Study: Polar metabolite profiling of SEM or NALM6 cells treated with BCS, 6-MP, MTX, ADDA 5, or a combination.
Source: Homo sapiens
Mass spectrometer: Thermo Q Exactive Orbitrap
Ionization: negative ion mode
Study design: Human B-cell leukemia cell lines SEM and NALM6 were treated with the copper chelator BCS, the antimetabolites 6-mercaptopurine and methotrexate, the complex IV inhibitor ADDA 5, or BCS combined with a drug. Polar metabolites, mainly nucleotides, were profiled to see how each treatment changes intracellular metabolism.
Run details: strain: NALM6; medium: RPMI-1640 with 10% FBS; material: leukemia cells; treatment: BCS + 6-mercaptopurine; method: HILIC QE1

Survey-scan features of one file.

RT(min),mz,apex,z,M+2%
7.19,177.041,4.8e5,-,-
7.19,303.975,4.3e5,-,-
7.19,185.987,4.3e5,-,-
7.21,214.985,4.6e5,-,-
7.24,345.028,6.4e6,1,-
7.24,363.038,6.3e6,-,-
7.24,249.062,5.2e6,-,-
7.24,335.043,4.5e6,-,-
7.24,231.062,3.0e6,-,-
7.24,226.997,2.9e6,-,-
7.24,320.063,2.9e6,-,-
7.24,379.033,2.7e6,-,-
7.24,335.017,2.4e6,-,-
7.24,313.018,2.4e6,-,-
7.24,390.037,2.2e6,-,-
7.24,214.997,2.2e6,-,-
7.24,299.022,2.2e6,-,-
7.24,202.973,2.2e6,-,-
7.24,242.080,1.8e6,-,-
7.24,362.042,1.7e6,-,-
7.24,402.117,1.6e6,1,-
7.24,319.048,1.6e6,-,-
7.24,344.031,1.4e6,-,-
7.24,247.046,1.4e6,-,-
7.24,292.074,1.2e6,-,-
7.24,431.078,1.2e6,-,-
7.24,283.988,1.2e6,-,-
7.24,141.031,1.2e6,-,-
7.24,222.992,1.2e6,-,-
7.24,229.976,1.1e6,-,-
7.24,231.051,1.1e6,-,-
7.24,331.072,1.1e6,-,-
7.24,273.073,1.1e6,-,-
7.24,305.016,1.1e6,-,-
7.24,249.026,1.0e6,-,-
7.24,309.047,1.0e6,-,-
7.24,250.985,1.0e6,1,-
7.24,361.023,9.6e5,-,-
7.24,130.023,8.9e5,-,-
7.24,309.064,7.9e5,-,-
7.24,260.993,7.5e5,-,-
7.24,321.047,7.5e5,-,-
7.24,226.013,7.4e5,-,-
7.24,134.046,7.0e5,-,-
7.24,409.044,6.7e5,-,-
7.24,233.067,6.7e5,-,-
7.24,439.149,6.5e5,-,-
7.24,410.961,6.3e5,-,-
7.24,357.024,6.0e5,-,-
7.24,232.047,5.1e5,-,-
7.24,86.001,5.0e5,-,-
7.24,351.012,4.9e5,-,-
7.24,245.031,4.9e5,-,-
7.24,447.060,4.7e5,-,-
7.24,586.993,4.5e5,-,-
7.24,294.084,4.5e5,-,-
7.24,167.989,4.4e5,-,-
7.40,306.986,6.4e6,-,-
7.40,364.058,6.2e6,-,-
7.40,231.062,5.6e6,1,-
7.40,391.033,5.6e6,-,-
7.40,182.988,4.8e6,-,-
7.40,292.073,4.6e6,1,32
7.40,383.048,4.1e6,1,5
7.40,71.014,3.7e6,-,-
7.40,249.062,3.4e6,1,-
7.40,231.051,2.9e6,1,-
7.40,341.975,2.7e6,-,-
7.40,337.058,2.2e6,-,-
7.40,257.982,2.2e6,-,-
7.40,319.048,2.1e6,-,-
7.40,233.067,2.0e6,1,-
7.40,283.988,1.5e6,-,-
7.40,277.057,1.5e6,-,-
7.40,158.994,1.4e6,-,-
7.40,323.062,1.4e6,1,-
7.40,286.003,1.2e6,-,-
7.40,130.051,1.1e6,-,-
7.40,235.046,1.1e6,-,-
7.40,226.013,1.1e6,-,-
7.40,92.928,1.1e6,-,-
7.40,348.058,9.8e5,-,-
7.40,506.982,9.6e5,1,-
7.40,309.047,9.6e5,-,-
7.40,229.976,8.2e5,-,-
7.40,321.081,8.0e5,-,-
7.40,160.025,6.2e5,-,-
7.40,293.052,6.2e5,-,-
7.40,423.090,6.1e5,-,-
7.40,321.047,5.5e5,-,-
7.40,222.999,5.4e5,-,-
7.40,237.062,5.3e5,-,-
7.40,275.014,5.3e5,-,-
7.40,422.144,5.2e5,-,-
7.40,318.052,5.1e5,-,-
7.40,222.992,4.9e5,-,-
7.40,244.023,4.9e5,-,-
7.40,375.086,4.8e5,-,-
7.40,330.048,4.7e5,-,-
7.40,350.976,4.5e5,-,-
7.40,393.080,4.4e5,-,-
7.40,432.061,4.4e5,-,-
7.42,273.073,9.0e5,1,-
7.42,586.993,4.5e5,1,8
7.43,211.002,4.8e6,-,-
7.43,175.025,4.5e6,-,-
7.43,215.033,4.0e6,-,-
7.43,208.986,3.4e6,-,-
7.43,125.025,3.0e6,-,-
7.43,85.030,1.9e6,-,-
7.43,118.051,1.7e6,-,-
7.43,185.004,1.1e6,-,-
7.43,147.021,9.7e5,-,-
7.43,210.983,9.2e5,-,-
7.43,124.988,6.9e5,-,-
7.43,362.994,4.9e5,1,-
7.43,139.015,4.9e5,-,-
7.43,91.727,4.5e5,-,-
7.46,183.007,3.2e6,-,-
7.46,152.996,1.3e6,-,-
7.46,357.068,1.2e6,-,-
7.46,307.031,5.6e5,-,-
7.46,391.089,4.4e5,-,-
7.59,338.079,6.3e6,-,-
7.59,139.985,3.4e6,-,-
7.59,242.080,2.6e6,-,-
7.59,125.025,2.4e6,-,-
7.59,320.063,2.4e6,1,-
7.59,180.991,2.4e6,-,-
7.59,215.056,2.3e6,-,-
7.59,211.002,2.2e6,-,-
7.59,197.808,2.1e6,-,-
7.59,382.966,2.0e6,1,-
7.59,155.035,1.7e6,-,-
7.59,195.811,1.7e6,-,-
7.59,247.046,1.7e6,-,-
7.59,199.983,1.7e6,-,-
7.59,291.073,1.6e6,-,-
7.59,484.020,1.5e6,1,-
7.59,346.057,1.5e6,1,-
7.59,309.064,1.4e6,-,-
7.59,439.091,1.3e6,1,-
7.59,231.051,1.3e6,-,-
7.59,383.065,1.3e6,1,-
7.59,233.067,1.3e6,-,-
7.59,214.997,1.3e6,-,-
7.59,335.044,1.2e6,-,-
7.59,698.080,1.2e6,1,-
7.59,141.031,1.1e6,-,-
7.59,210.983,1.1e6,-,-
7.59,130.981,1.1e6,-,-
7.59,217.030,1.0e6,-,-
7.59,305.052,1.0e6,1,-
7.59,562.954,9.3e5,-,-
7.59,162.839,9.0e5,-,-
7.59,226.013,8.8e5,-,-
7.59,143.035,8.8e5,-,-
7.59,222.999,8.4e5,-,-
7.59,271.058,8.4e5,-,-
7.59,142.015,8.4e5,-,-
7.59,182.988,8.0e5,-,-
7.59,133.041,7.9e5,-,-
7.59,275.042,7.3e5,-,-
7.59,193.036,6.9e5,-,-
7.59,202.036,6.7e5,-,-
7.59,191.037,6.1e5,-,-
7.59,576.032,5.9e5,-,-
7.59,349.999,5.8e5,-,-
7.59,174.041,5.6e5,-,-
7.59,92.928,5.5e5,-,-
7.59,365.009,5.4e5,-,-
7.59,164.057,5.4e5,-,-
7.59,139.051,5.4e5,-,-
7.59,330.048,5.0e5,-,-
7.59,352.058,5.0e5,-,-
7.59,246.063,4.9e5,-,-
7.59,334.048,4.7e5,-,-
7.59,284.042,4.7e5,-,-
7.59,438.095,4.5e5,-,-
7.59,469.102,4.4e5,-,-
7.59,216.993,4.4e5,-,-
7.61,451.091,5.0e5,-,-
7.62,105.019,5.6e6,-,-
7.62,163.025,3.8e6,-,-
7.62,208.986,3.7e6,-,-
7.62,98.967,3.1e6,-,-
7.62,353.054,2.0e6,-,-
7.62,255.993,1.7e6,1,-
7.62,169.062,1.4e6,-,-
7.62,199.805,9.9e5,-,-
7.62,179.020,9.6e5,-,-
7.62,130.051,8.2e5,-,-
7.62,88.040,7.5e5,-,-
7.62,402.014,6.9e5,1,-
7.62,158.994,6.6e5,-,-
7.62,198.004,6.5e5,-,-
7.62,172.025,6.0e5,-,-
7.62,280.029,6.0e5,-,-
7.62,307.031,5.8e5,-,-
7.62,171.041,5.3e5,-,-
7.62,295.067,4.4e5,-,-
7.70,149.036,2.3e6,-,-
7.70,137.036,2.0e6,-,-
7.70,366.971,1.4e6,-,-
7.70,122.025,8.9e5,-,-
7.70,344.046,8.1e5,-,-
7.70,168.984,6.8e5,-,-
7.70,136.033,5.4e5,-,-
7.72,88.988,2.0e6,-,-
7.72,98.025,4.5e5,-,-
7.72,228.000,4.5e5,-,-
7.78,383.986,4.1e6,1,11
7.78,217.047,4.0e6,1,10
7.78,435.079,3.5e6,1,7
7.78,99.009,3.0e6,-,-
7.78,335.063,2.6e6,-,-
7.78,215.033,2.6e6,-,-
7.78,382.966,2.3e6,1,11
7.78,89.025,2.3e6,-,-
7.78,190.036,2.1e6,-,-
7.78,151.051,2.0e6,-,-
7.78,337.042,1.9e6,1,-
7.78,117.019,1.8e6,-,-
7.78,261.062,1.7e6,-,-
7.78,71.014,1.6e6,-,-
7.78,540.055,1.5e6,1,-
7.78,141.019,1.5e6,-,-
7.78,80.965,1.4e6,-,-
7.78,138.986,1.4e6,-,-
7.78,133.014,1.4e6,-,-
7.78,276.073,1.3e6,-,-
7.78,277.057,1.3e6,-,-
7.78,409.100,1.2e6,-,-
7.78,363.038,1.2e6,-,-
7.78,130.015,1.1e6,-,-
7.78,199.036,1.1e6,-,-
7.78,121.041,1.1e6,-,-
7.78,155.993,1.1e6,-,-
7.78,263.041,1.1e6,-,-
7.78,235.046,1.1e6,-,-
7.78,302.052,1.1e6,1,-
7.78,333.028,1.1e6,-,-
7.78,292.068,1.0e6,-,-
7.78,181.992,9.3e5,-,-
7.78,170.010,9.3e5,-,-
7.78,206.031,8.9e5,-,-
7.78,231.051,8.8e5,-,-
7.78,348.063,8.7e5,-,-
7.78,305.052,8.5e5,-,-
7.78,166.014,8.3e5,-,-
7.78,350.976,8.2e5,-,-
7.78,184.992,8.0e5,-,-
7.78,334.077,7.9e5,-,-
7.78,275.041,7.7e5,-,-
7.78,249.026,7.7e5,-,-
7.78,110.991,7.7e5,-,-
7.78,321.047,7.5e5,-,-
7.78,287.042,7.5e5,-,-
7.78,365.994,7.1e5,-,-
7.78,283.988,7.1e5,-,-
7.78,137.025,7.0e5,-,-
7.78,345.028,6.9e5,-,-
7.78,125.036,6.6e5,-,-
7.78,83.025,6.3e5,-,-
7.78,212.003,6.2e5,-,-
7.78,274.057,6.1e5,-,-
7.78,409.035,6.0e5,-,-
7.78,294.084,6.0e5,-,-
7.78,377.073,5.9e5,-,-
7.78,116.035,5.9e5,-,-
7.78,484.020,5.9e5,-,-
7.78,102.020,5.7e5,-,-
7.78,419.064,5.7e5,-,-
7.78,319.079,5.6e5,-,-
7.78,251.078,5.6e5,-,-
7.78,183.013,5.6e5,-,-
7.78,394.993,5.4e5,-,-
7.78,505.003,5.3e5,-,-
7.78,352.955,5.2e5,-,-
7.78,146.059,5.1e5,-,-
7.78,351.012,5.0e5,-,-
7.78,125.006,5.0e5,-,-
7.78,351.038,5.0e5,-,-
7.78,212.057,4.9e5,-,-
7.78,195.051,4.9e5,-,-
7.78,248.078,4.8e5,-,-
7.78,154.981,4.8e5,-,-
7.78,260.993,4.7e5,-,-
7.78,351.495,4.7e5,-,-
7.78,165.020,4.3e5,-,-
7.78,86.025,4.2e5,-,-
7.80,335.017,2.9e6,1,-
7.80,662.104,1.5e6,1,-
7.80,449.075,6.2e5,-,-
7.80,562.954,5.0e5,-,-
7.80,355.052,4.9e5,-,-
7.80,127.051,5.7e6,-,-
7.80,151.004,4.9e6,-,-
7.80,349.059,4.4e6,1,-
7.80,331.072,3.9e6,1,7
7.80,174.017,3.2e6,-,-
7.80,249.062,3.0e6,1,-
7.80,106.996,2.2e6,-,-
7.80,317.033,2.0e6,-,-
7.80,247.046,2.0e6,1,-
7.80,364.992,1.6e6,-,-
7.80,266.089,1.6e6,-,-
7.80,368.056,1.5e6,-,-
7.80,230.067,1.3e6,-,-
7.80,456.025,1.1e6,1,-
7.80,109.041,1.1e6,-,-
7.80,426.938,1.1e6,-,-
7.80,278.999,1.0e6,-,-
7.80,123.009,1.0e6,-,-
7.80,276.988,9.9e5,-,-
7.80,136.040,9.5e5,-,-
7.80,281.471,8.4e5,2,-
7.80,229.977,8.4e5,-,-
7.80,429.049,7.9e5,-,-
7.80,319.048,7.7e5,-,-
7.80,365.037,7.6e5,-,-
7.80,347.043,7.4e5,-,-
7.80,475.068,7.3e5,-,-
7.80,320.965,7.2e5,-,-
7.80,185.987,7.2e5,-,-
7.80,247.094,7.1e5,-,-
7.80,153.031,7.0e5,-,-
7.80,232.984,7.0e5,-,-
7.80,339.058,6.9e5,-,-
7.80,272.089,6.8e5,-,-
7.80,171.030,6.6e5,-,-
7.80,129.039,6.4e5,-,-
7.80,144.030,6.4e5,-,-
7.80,293.176,6.4e5,-,-
7.80,316.036,6.3e5,-,-
7.80,138.002,6.3e5,-,-
7.80,361.023,6.2e5,-,-
7.80,406.009,6.1e5,-,-
7.80,461.013,6.0e5,-,-
7.80,179.056,6.0e5,-,-
7.80,173.046,5.7e5,-,-
7.80,409.045,5.6e5,-,-
7.80,229.987,5.5e5,-,-
7.80,152.036,5.5e5,-,-
7.80,140.035,5.4e5,-,-
7.80,229.036,5.3e5,-,-
7.80,445.044,5.2e5,-,-
7.80,360.094,5.1e5,-,-
7.80,838.135,5.0e5,-,-
7.80,343.077,4.9e5,-,-
7.80,341.073,4.9e5,-,-
7.80,390.050,4.8e5,1,-
7.80,123.015,4.8e5,-,-
7.80,472.056,4.7e5,-,-
7.80,303.036,4.6e5,-,-
7.80,123.057,4.6e5,-,-
7.80,293.052,4.3e5,-,-
7.88,231.063,1.4e6,-,-
7.88,126.020,1.4e6,-,-
7.88,131.046,1.1e6,-,-
7.88,255.233,1.1e6,-,-
7.88,271.005,1.0e6,-,-
7.88,100.041,8.5e5,-,-
7.88,230.068,7.5e5,-,-
7.88,174.962,7.1e5,-,-
7.88,235.046,6.8e5,-,-
7.88,144.002,5.8e5,-,-
7.88,231.051,5.8e5,-,-
7.88,251.078,5.0e5,-,-
7.88,113.036,4.9e5,-,-
7.88,283.265,4.7e5,1,-
7.88,302.036,4.7e5,-,-
7.88,389.034,4.6e5,-,-
7.88,363.058,4.2e5,-,-
7.94,563.950,6.0e6,1,-
7.94,119.035,3.6e6,-,-
7.94,322.022,3.2e6,-,-
7.94,71.014,3.2e6,-,-
7.94,85.030,2.9e6,-,-
7.94,249.062,2.9e6,1,-
7.94,385.063,2.6e6,-,-
7.94,247.046,2.3e6,-,-
7.94,389.014,2.0e6,-,-
7.94,253.002,2.0e6,-,-
7.94,570.999,1.9e6,-,-
7.94,406.009,1.8e6,-,-
7.94,375.004,1.8e6,-,-
7.94,365.036,1.7e6,-,-
7.94,456.025,1.7e6,-,-
7.94,393.050,1.5e6,-,-
7.94,364.053,1.5e6,-,-
7.94,379.053,1.4e6,1,-
7.94,277.057,1.2e6,-,-
7.94,131.035,1.2e6,-,-
7.94,305.052,1.2e6,-,-
7.94,409.099,1.1e6,-,-
7.94,217.036,1.1e6,-,-
7.94,234.992,1.1e6,-,-
7.94,167.005,1.0e6,-,-
7.94,229.977,1.0e6,-,-
